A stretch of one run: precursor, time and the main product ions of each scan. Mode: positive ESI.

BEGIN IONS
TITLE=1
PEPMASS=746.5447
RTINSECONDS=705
181.0834 282
195.1019 576
467.3735 504
468.3944 318
475.3263 314
489.3510 999
489.3685 927
490.3627 657
491.3661 368
517.3842 314
551.5061 350
573.4963 546
588.5219 479
603.4078 354
END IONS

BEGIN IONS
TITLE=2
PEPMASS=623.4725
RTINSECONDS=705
169.0528 579
217.1987 421
256.2804 438
284.2938 579
433.2709 684
446.4917 421
452.5179 543
527.9735 491
553.5166 543
584.4816 613
585.5297 999
586.5027 438
588.4698 579
607.6144 955
END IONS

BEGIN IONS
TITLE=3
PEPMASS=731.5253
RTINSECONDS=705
426.3415 209
447.3100 834
453.3492 270
475.3409 999
476.3420 290
579.5524 609
580.5413 200
601.5061 476
601.5331 327
601.5685 242
602.5043 204
644.6128 218
694.6091 242
731.5214 288
END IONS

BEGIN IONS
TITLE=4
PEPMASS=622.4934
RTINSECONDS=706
271.2394 444
322.3519 523
331.3410 444
368.9143 539
429.3502 460
432.2501 999
563.5528 444
580.2450 475
607.6290 856
610.6552 634
622.4971 688
END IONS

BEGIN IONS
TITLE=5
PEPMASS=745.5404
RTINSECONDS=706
181.0837 137
195.1006 272
196.0991 137
462.3235 149
467.3643 172
468.3806 217
475.3416 129
489.3517 999
490.3530 195
551.4917 141
551.5156 196
565.5137 135
573.4766 139
587.5156 324
END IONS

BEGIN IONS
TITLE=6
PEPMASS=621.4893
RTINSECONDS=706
174.9832 436
275.1260 595
282.2665 521
349.2117 383
381.1288 999
END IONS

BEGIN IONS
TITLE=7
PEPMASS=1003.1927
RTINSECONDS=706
290.0025 888
325.0052 666
357.0634 666
557.4676 777
571.9237 999
618.4797 777
699.4963 888
736.4947 749
745.0265 666
747.5183 666
874.5437 860
913.8967 777
919.6186 666
955.6633 749
END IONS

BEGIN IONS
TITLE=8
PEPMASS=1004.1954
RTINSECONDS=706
174.1003 500
233.0695 393
284.0530 464
311.2972 482
321.2385 535
359.0297 446
363.7921 393
377.7772 428
578.3587 910
677.4181 393
740.8497 696
747.5421 981
928.4821 517
947.8847 999
END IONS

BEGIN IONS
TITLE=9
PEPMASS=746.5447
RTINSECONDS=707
181.0855 261
195.0943 203
461.3204 178
467.3845 122
475.3253 104
476.3300 187
489.3312 102
489.3586 999
490.3447 131
490.3679 295
518.3913 128
551.5087 126
573.4947 107
650.9503 136
END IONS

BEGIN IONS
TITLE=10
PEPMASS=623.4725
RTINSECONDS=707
266.2891 538
294.3249 794
312.3188 615
367.2316 845
368.2419 538
379.2356 871
418.4298 589
469.3172 922
532.3699 589
585.5295 999
588.3157 615
588.6168 717
605.7543 564
610.6683 845
END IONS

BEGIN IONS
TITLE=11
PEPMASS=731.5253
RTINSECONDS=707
341.2209 369
425.3218 369
447.2980 393
447.3144 832
448.3224 711
453.3551 549
453.3802 558
475.3394 999
476.3477 432
477.3774 504
580.5399 955
601.5229 387
690.4658 567
694.4097 414
END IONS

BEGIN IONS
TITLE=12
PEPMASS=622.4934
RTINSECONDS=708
236.2334 593
352.0010 796
368.1040 643
399.2525 525
506.3947 660
545.1040 999
606.6139 711
END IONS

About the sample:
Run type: blank
Method: UPLC-QTOF DDA MS/MS, 1 uL injection
Project: Zostera 171106 CDWpeak 150-1200mz
